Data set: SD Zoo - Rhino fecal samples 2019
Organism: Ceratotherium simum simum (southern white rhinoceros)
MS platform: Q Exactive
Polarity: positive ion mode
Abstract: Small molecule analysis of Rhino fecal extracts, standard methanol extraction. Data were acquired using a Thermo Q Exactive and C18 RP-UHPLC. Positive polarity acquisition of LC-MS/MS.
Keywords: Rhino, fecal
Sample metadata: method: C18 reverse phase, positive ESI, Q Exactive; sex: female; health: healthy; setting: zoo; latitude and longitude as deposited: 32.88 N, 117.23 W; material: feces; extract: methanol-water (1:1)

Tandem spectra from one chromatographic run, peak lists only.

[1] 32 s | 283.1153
Mass|norm. int.
55.0548|10
101.0602|7
116.0703|7
161.8933|8
258.1940|7
265.1407|7
283.1165|100

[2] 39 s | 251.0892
Mass|norm. int.
77.9848|5
80.9233|5
84.0808|7
116.0707|7
163.0389|10
251.0884|100

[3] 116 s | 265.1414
Mass|norm. int.
69.8986|6
121.9402|7
177.0661|15
191.9587|7
194.1953|7
221.0560|53
247.0716|67
265.1411|100

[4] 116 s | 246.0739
Mass|norm. int.
86.0966|100
87.1001|7
186.1497|7
213.1255|5
246.0736|51

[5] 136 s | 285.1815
Mass|norm. int.
101.0600|20
109.1015|11
112.0761|13
114.0545|9
147.0521|6
156.0656|8
168.1019|10
177.9455|6
183.2129|6
254.3144|8
277.2740|8
285.1844|100

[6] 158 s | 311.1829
Mass|norm. int.
50.9333|4
84.0810|6
107.0488|5
123.0430|7
156.1165|5
177.8165|4
215.9659|4
231.0548|6
237.1094|6
251.1598|5
311.1840|100

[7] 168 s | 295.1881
Mass|norm. int.
102.9172|4
108.9984|3
177.9805|4
237.1096|6
277.0828|4
278.1740|4
295.1884|100

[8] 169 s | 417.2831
Mass|norm. int.
94.1170|7
390.1498|8
417.2821|100

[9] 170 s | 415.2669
Mass|norm. int.
73.1009|5
86.0966|17
227.1244|7
415.2691|100

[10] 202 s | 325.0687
Mass|norm. int.
67.0546|8
69.0703|8
81.0701|16
93.0698|8
95.0489|8
95.0853|10
105.0697|8
107.0489|9
107.0854|10
109.0647|8
109.1012|13
121.1012|8
123.0804|8
249.0434|17
289.1796|14
306.1736|8
306.2064|7
325.0713|100

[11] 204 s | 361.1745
Mass|norm. int.
56.0748|5
204.0630|47
241.7929|7
315.0546|7
361.1711|100

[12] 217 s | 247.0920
Mass|norm. int.
55.0550|5
81.0701|7
83.0066|5
95.0855|7
105.0701|12
117.0700|8
119.0855|6
124.0871|18
131.0855|6
133.1019|8
145.0644|6
159.1175|6
183.1164|7
200.1085|7
203.1004|6
207.0333|13
229.1224|7
247.0923|100

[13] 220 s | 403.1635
Mass|norm. int.
86.0966|19
94.9577|5
103.1234|8
129.1026|7
132.1446|6
141.9655|6
197.0782|6
367.2084|13
367.2959|12
403.1601|100

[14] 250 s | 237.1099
Mass|norm. int.
67.0546|7
69.0702|11
81.0703|14
91.0545|8
95.0490|12
95.0854|20
109.0649|11
109.1013|16
134.0135|7
137.9612|7
171.0130|7
179.0680|12
207.2135|7
233.2577|9
237.1099|100

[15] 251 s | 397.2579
Mass|norm. int.
60.9473|5
123.0412|7
209.0785|19
234.9892|7
397.2579|100

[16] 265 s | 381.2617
Mass|norm. int.
83.0862|1
95.0860|1
105.0704|1
109.1016|2
123.0423|1
133.1013|2
145.1012|1
159.1171|1
161.1324|1
173.1335|1
193.0859|1
209.0773|1
213.1649|2
227.1806|1
319.0919|1
363.2545|2
363.3065|1
381.2641|100

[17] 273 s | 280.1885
Mass|norm. int.
62.8978|5
67.0547|5
69.0701|7
81.0701|8
95.0855|13
109.1008|6
113.1264|5
121.1014|5
247.8372|5
280.1886|100

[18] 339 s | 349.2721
Mass|norm. int.
123.1178|7
173.0587|6
293.2074|9
349.2720|100

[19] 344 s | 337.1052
Mass|norm. int.
64.9778|7
337.1050|100

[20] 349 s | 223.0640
Mass|norm. int.
55.0295|37
56.0308|48
95.0856|56
107.0865|65
131.1104|48
155.9746|59
161.0076|52
177.1280|50
199.9965|100
223.0636|98

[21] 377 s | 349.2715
Mass|norm. int.
52.3036|2
59.8556|3
72.6917|3
89.2684|3
103.4415|3
122.5945|3
160.2505|3
349.2718|100

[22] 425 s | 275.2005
Mass|norm. int.
67.0547|14
70.0653|12
79.0541|14
88.0762|18
91.0542|14
93.0696|13
95.0856|19
105.0700|25
107.0857|20
109.1012|21
119.0854|26
121.1016|13
133.1009|26
147.1166|23
219.1747|13
256.2665|17
257.1891|16
275.2000|100

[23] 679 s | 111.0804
Mass|norm. int.
55.0548|11
69.0451|7
70.0402|8
70.0658|9
93.0451|11
93.0699|27
111.0806|100
